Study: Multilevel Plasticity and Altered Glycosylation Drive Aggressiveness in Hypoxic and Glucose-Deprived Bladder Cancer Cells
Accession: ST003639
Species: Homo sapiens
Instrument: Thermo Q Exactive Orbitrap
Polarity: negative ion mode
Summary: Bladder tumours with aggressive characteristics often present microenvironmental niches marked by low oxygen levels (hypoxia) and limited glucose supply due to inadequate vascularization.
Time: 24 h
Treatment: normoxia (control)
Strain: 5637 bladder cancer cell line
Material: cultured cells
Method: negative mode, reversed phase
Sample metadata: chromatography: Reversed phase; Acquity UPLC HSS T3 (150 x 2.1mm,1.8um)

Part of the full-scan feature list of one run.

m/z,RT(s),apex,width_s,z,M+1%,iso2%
277.185,680,1.6e5,12,-,-,-
348.870,680,1.5e5,72,-,-,-
136.898,680,9.9e4,47,-,-,-
194.988,680,8.5e4,56,-,-,-
165.019,680,6.5e4,39,-,-,-
173.895,680,5.8e4,35,-,-,-
163.908,681,2.5e5,85,-,-,-
178.977,681,8.3e4,51,-,-,-
78.918,681,8.1e4,43,-,-,-
321.211,681,7.3e4,5,-,-,-
297.986,681,4.6e4,16,-,-,-
113.988,682,3.4e5,105,-,-,-
146.020,682,1.1e5,31,-,-,-
250.056,682,1.0e5,25,-,-,-
141.918,682,8.3e4,21,-,-,-
112.991,682,8.3e4,31,-,-,-
118.010,682,6.8e4,19,-,-,-
228.001,682,5.5e4,21,-,-,-
164.986,682,5.4e4,60,-,-,-
162.902,682,5.3e4,52,-,-,-
313.098,682,4.7e4,9,-,-,-
160.868,682,4.5e4,9,-,-,-
307.265,683,6.5e5,9,1,22,-
275.170,683,2.6e5,8,-,-,-
321.175,683,2.3e5,8,-,-,-
162.939,683,2.2e5,51,-,-,-
327.255,683,1.9e5,5,-,-,-
112.981,683,1.1e5,39,-,-,-
136.996,683,1.0e5,346,-,-,-
124.983,683,8.2e4,52,-,-,-
152.002,683,6.5e4,40,-,-,-
107.955,685,1.1e5,47,-,-,-
158.870,685,6.3e4,16,-,-,-
175.981,685,6.1e4,10,-,-,-
146.023,685,6.1e4,13,-,-,-
855.589,685,5.9e4,35,-,-,-
152.986,685,5.8e4,27,-,-,-
136.974,685,5.4e4,21,-,-,-
125.899,686,1.5e5,10,-,-,-
165.905,686,1.4e5,65,-,-,-
